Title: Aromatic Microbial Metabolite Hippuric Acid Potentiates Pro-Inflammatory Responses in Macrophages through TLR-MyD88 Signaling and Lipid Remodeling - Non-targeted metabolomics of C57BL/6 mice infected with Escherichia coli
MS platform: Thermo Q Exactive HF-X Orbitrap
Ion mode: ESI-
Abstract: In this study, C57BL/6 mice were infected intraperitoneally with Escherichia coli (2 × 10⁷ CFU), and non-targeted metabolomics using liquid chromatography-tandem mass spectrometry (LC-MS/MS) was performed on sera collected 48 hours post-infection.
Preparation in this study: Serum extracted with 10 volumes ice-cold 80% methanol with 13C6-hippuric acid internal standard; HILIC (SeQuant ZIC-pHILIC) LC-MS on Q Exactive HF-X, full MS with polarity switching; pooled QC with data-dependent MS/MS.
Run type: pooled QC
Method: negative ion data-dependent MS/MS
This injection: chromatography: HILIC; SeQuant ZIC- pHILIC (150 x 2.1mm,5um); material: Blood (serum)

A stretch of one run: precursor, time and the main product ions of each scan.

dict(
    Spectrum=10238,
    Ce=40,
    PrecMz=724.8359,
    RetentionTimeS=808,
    mz=np.array([65.0340, 156.9457, 174.9570, 204.9476, 292.3664, 336.8692, 354.8804, 372.8919, 552.5196, 634.2502]),
    i=np.array([11, 66, 100, 9, 9, 34, 25, 97, 12, 11])
)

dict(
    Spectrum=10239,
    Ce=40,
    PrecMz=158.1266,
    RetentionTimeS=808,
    mz=np.array([78.9590, 79.9631, 80.9631, 104.9176, 128.0505, 130.0667, 144.8135, 151.9010, 158.1265]),
    i=np.array([100, 10, 11, 4, 7, 4, 4, 4, 36])
)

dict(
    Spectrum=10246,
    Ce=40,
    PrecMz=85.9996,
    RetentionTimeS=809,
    mz=np.array([51.9430, 56.2891, 85.9996]),
    i=np.array([6, 6, 100])
)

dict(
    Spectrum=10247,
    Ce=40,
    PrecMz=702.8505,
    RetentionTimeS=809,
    mz=np.array([107.0092, 109.0437, 156.9464, 174.9570, 205.8599, 239.9269, 350.9202, 408.8311, 533.1264, 601.0059]),
    i=np.array([11, 12, 44, 100, 14, 11, 33, 14, 12, 13])
)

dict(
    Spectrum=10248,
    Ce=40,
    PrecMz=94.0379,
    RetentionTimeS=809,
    mz=np.array([66.0349, 66.0430, 76.9701, 94.0378]),
    i=np.array([5, 4, 25, 100])
)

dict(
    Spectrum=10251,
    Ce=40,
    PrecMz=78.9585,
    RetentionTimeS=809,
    mz=np.array([62.9640, 78.9590]),
    i=np.array([1, 100])
)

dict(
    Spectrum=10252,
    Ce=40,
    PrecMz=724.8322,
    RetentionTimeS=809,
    mz=np.array([78.9589, 156.9461, 174.9571, 194.1299, 258.8850, 276.8927, 336.8701, 354.8802, 372.8915, 548.8602]),
    i=np.array([14, 55, 81, 10, 20, 14, 29, 18, 100, 12])
)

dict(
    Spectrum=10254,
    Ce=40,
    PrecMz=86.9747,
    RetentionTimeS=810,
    mz=np.array([76.9798, 78.9590]),
    i=np.array([2, 100])
)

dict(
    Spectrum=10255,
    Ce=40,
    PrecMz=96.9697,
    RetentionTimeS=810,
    mz=np.array([78.9590, 78.9670, 96.9697]),
    i=np.array([100, 32, 13])
)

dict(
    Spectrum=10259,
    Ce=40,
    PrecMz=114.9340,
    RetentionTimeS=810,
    mz=np.array([89.0304, 90.1133, 97.9313, 114.9340]),
    i=np.array([3, 3, 23, 100])
)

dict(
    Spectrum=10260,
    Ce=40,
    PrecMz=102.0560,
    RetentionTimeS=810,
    mz=np.array([58.0119, 71.8811, 102.0561]),
    i=np.array([83, 84, 100])
)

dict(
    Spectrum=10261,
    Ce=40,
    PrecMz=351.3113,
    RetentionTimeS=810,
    mz=np.array([78.9590, 156.9462, 174.9568, 175.9605, 228.2610, 304.2466]),
    i=np.array([20, 73, 100, 1, 1, 1])
)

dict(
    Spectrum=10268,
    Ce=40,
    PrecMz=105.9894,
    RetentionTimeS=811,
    mz=np.array([59.9964, 78.9589, 83.8857, 105.9893]),
    i=np.array([100, 10, 8, 14])
)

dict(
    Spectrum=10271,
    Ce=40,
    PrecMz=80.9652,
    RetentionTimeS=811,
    mz=np.array([78.9591, 80.9653]),
    i=np.array([44, 100])
)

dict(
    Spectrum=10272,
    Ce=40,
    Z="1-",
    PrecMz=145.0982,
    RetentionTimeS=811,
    mz=np.array([51.4332, 57.2783, 57.6657, 76.5585, 119.4821, 125.9310]),
    i=np.array([79, 84, 78, 90, 92, 100])
)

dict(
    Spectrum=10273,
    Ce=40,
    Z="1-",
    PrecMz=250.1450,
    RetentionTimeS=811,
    mz=np.array([78.9590, 178.0515, 216.8508, 217.8494, 218.1193, 231.8750, 232.8730, 244.8568, 250.1451]),
    i=np.array([31, 8, 15, 5, 5, 26, 7, 7, 100])
)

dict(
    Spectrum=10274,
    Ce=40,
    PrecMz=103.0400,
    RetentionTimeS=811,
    mz=np.array([61.1332, 92.2470]),
    i=np.array([92, 100])
)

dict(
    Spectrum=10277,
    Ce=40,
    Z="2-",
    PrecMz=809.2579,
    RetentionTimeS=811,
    mz=np.array([168.0301, 169.0981, 184.0726, 281.1264, 751.2681, 760.2731, 769.2757, 791.2475, 800.2535, 809.2571]),
    i=np.array([52, 43, 57, 92, 73, 100, 77, 52, 62, 65])
)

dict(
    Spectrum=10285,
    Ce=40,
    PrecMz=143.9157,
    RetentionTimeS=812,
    mz=np.array([79.7433, 99.9259, 116.6698, 129.0466]),
    i=np.array([73, 100, 74, 82])
)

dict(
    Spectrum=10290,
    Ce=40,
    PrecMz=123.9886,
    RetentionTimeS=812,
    mz=np.array([58.0508, 66.0535, 70.8849, 81.0527, 94.0299]),
    i=np.array([92, 83, 82, 76, 100])
)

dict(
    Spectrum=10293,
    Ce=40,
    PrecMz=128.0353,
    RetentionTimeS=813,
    mz=np.array([90.3859, 115.9142, 128.0356]),
    i=np.array([33, 34, 100])
)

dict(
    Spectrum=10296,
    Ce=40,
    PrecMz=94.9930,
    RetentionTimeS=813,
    mz=np.array([76.9700, 78.9590, 94.9908]),
    i=np.array([100, 15, 7])
)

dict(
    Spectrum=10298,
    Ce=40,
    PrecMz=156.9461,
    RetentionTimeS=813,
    mz=np.array([78.9590, 138.9357, 156.9461]),
    i=np.array([100, 1, 83])
)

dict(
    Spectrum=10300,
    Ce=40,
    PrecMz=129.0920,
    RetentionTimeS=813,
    mz=np.array([50.3613, 58.7844, 71.7881, 91.6840, 129.0923]),
    i=np.array([33, 33, 36, 34, 100])
)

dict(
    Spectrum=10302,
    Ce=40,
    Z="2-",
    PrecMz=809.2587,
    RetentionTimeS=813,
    mz=np.array([168.0297, 169.0976, 184.0723, 216.0658, 281.1254, 751.2704, 751.7744, 760.7692, 769.7835, 800.7508]),
    i=np.array([87, 66, 84, 54, 100, 54, 64, 96, 69, 48])
)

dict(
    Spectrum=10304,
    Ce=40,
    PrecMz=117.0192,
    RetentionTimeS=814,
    mz=np.array([99.9258]),
    i=np.array([100])
)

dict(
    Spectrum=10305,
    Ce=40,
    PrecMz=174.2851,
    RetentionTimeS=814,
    mz=np.array([78.9590, 156.9461]),
    i=np.array([43, 100])
)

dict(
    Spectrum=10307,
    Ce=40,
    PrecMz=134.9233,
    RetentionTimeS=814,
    mz=np.array([70.0074, 93.0347, 107.0503, 121.9269]),
    i=np.array([60, 71, 100, 74])
)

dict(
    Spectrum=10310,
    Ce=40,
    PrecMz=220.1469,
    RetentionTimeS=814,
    mz=np.array([55.0442, 55.0468, 148.0532, 205.1233, 220.1474]),
    i=np.array([2, 1, 6, 35, 100])
)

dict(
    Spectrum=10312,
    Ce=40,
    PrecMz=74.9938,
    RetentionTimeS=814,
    mz=np.array([59.9671, 63.8108, 64.5305, 71.3646, 74.9900, 74.9945]),
    i=np.array([54, 5, 4, 4, 28, 100])
)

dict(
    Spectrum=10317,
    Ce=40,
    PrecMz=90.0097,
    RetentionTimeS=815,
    mz=np.array([68.5597, 73.7153, 75.5913, 90.0098]),
    i=np.array([4, 4, 3, 100])
)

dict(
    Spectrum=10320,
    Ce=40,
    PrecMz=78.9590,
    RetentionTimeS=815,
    mz=np.array([78.9188, 78.9590]),
    i=np.array([1, 100])
)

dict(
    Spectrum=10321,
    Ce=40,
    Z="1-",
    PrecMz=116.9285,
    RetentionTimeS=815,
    mz=np.array([70.9555, 76.4019, 78.7045, 92.9428, 97.5019, 100.9259]),
    i=np.array([4, 5, 5, 4, 4, 100])
)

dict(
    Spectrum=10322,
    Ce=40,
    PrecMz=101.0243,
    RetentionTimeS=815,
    mz=np.array([52.9069, 56.9953]),
    i=np.array([81, 100])
)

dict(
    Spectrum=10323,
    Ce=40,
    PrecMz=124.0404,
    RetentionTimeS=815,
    mz=np.array([95.8462, 104.2239, 111.6854, 124.0401]),
    i=np.array([30, 31, 31, 100])
)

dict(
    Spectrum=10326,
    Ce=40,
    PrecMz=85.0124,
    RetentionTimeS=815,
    mz=np.array([57.1529, 58.7625, 66.4463]),
    i=np.array([100, 84, 91])
)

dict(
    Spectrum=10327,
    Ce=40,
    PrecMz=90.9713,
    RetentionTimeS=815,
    mz=np.array([59.9672, 74.9908, 75.9620, 90.9712]),
    i=np.array([7, 100, 2, 4])
)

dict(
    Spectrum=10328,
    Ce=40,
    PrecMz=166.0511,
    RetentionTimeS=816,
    mz=np.array([68.9957, 79.9573, 80.9651, 83.9485, 113.0086, 129.1142, 136.0527, 150.0098, 166.0542]),
    i=np.array([3, 55, 4, 1, 1, 1, 3, 2, 100])
)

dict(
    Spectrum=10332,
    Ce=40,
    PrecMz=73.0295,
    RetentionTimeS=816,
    mz=np.array([51.5723, 61.4765, 62.2052, 73.0295]),
    i=np.array([3, 3, 4, 100])
)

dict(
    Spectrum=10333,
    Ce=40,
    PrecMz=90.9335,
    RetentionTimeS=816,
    mz=np.array([59.9671, 74.9907, 75.9622, 90.9335]),
    i=np.array([6, 100, 2, 31])
)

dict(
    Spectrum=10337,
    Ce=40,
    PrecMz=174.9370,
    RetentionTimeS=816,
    mz=np.array([78.9590, 156.9462]),
    i=np.array([44, 100])
)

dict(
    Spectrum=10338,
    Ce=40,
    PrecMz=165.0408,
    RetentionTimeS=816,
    mz=np.array([74.9907, 94.0719, 121.0294, 136.0528, 149.0095, 165.0408]),
    i=np.array([11, 5, 52, 6, 100, 24])
)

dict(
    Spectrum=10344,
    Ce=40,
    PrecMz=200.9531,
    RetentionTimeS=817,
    mz=np.array([62.0187, 78.9591, 156.9462, 200.9532]),
    i=np.array([3, 20, 100, 94])
)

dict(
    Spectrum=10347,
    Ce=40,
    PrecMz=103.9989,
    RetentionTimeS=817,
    mz=np.array([52.5823, 53.9004, 55.8766, 59.7810, 60.0087, 75.0414, 90.6964]),
    i=np.array([72, 100, 90, 82, 87, 86, 75])
)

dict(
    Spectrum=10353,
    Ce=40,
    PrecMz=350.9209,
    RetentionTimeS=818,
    mz=np.array([78.9590, 156.9461, 174.9567, 304.2671]),
    i=np.array([22, 83, 100, 1])
)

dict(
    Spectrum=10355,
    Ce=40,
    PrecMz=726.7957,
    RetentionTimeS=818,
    mz=np.array([78.9590, 156.9470, 276.8909, 278.8688, 338.8611, 356.8583, 374.8678, 534.2288, 550.8342, 698.2864]),
    i=np.array([7, 8, 9, 17, 11, 39, 100, 5, 19, 5])
)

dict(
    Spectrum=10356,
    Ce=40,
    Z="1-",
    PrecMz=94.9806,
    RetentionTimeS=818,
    mz=np.array([53.3652, 62.6236, 77.9696, 82.0507]),
    i=np.array([4, 4, 100, 4])
)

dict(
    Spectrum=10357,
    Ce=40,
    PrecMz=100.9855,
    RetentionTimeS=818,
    mz=np.array([57.6535, 59.0138, 71.6210, 95.1530]),
    i=np.array([85, 88, 100, 92])
)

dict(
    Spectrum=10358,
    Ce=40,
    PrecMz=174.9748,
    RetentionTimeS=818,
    mz=np.array([78.9590, 156.9461]),
    i=np.array([45, 100])
)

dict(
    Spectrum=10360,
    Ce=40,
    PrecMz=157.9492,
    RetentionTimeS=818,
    mz=np.array([78.9590, 79.9632, 144.1258, 157.9498]),
    i=np.array([100, 10, 4, 87])
)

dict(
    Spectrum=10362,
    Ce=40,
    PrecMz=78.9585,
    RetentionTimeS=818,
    mz=np.array([78.9189, 78.9590]),
    i=np.array([1, 100])
)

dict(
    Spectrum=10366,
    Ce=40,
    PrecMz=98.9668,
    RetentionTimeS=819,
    mz=np.array([54.5208, 55.8534, 62.4807, 62.7819]),
    i=np.array([90, 96, 86, 100])
)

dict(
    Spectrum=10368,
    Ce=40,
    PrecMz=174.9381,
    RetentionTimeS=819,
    mz=np.array([78.9590, 156.9461]),
    i=np.array([42, 100])
)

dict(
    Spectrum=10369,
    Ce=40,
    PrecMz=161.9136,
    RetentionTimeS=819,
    mz=np.array([65.4714, 66.2647, 66.4469, 67.1947, 75.6758, 89.5687, 115.9207, 133.3980, 161.9138]),
    i=np.array([3, 4, 3, 3, 3, 4, 100, 3, 13])
)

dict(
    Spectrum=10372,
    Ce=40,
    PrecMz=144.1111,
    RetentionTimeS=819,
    mz=np.array([50.1173, 50.4278, 58.1097, 58.4735, 83.7748, 99.9253, 103.6202, 115.3995, 130.9445]),
    i=np.array([97, 85, 78, 88, 86, 91, 89, 100, 83])
)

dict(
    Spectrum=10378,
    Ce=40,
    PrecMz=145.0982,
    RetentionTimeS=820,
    mz=np.array([54.8927, 88.5203, 109.1232, 145.0984]),
    i=np.array([5, 5, 5, 100])
)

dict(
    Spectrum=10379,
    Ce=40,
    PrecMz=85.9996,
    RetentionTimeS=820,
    mz=np.array([85.9996]),
    i=np.array([100])
)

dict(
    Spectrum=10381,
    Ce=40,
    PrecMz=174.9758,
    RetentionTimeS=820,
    mz=np.array([78.9590, 156.9461]),
    i=np.array([46, 100])
)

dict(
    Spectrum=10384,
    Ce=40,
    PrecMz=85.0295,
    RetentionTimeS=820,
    mz=np.array([50.3934, 56.9216, 57.4682, 85.0293]),
    i=np.array([42, 43, 50, 100])
)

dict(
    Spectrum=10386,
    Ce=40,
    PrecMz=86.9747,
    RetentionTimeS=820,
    mz=np.array([76.9796, 78.9591]),
    i=np.array([1, 100])
)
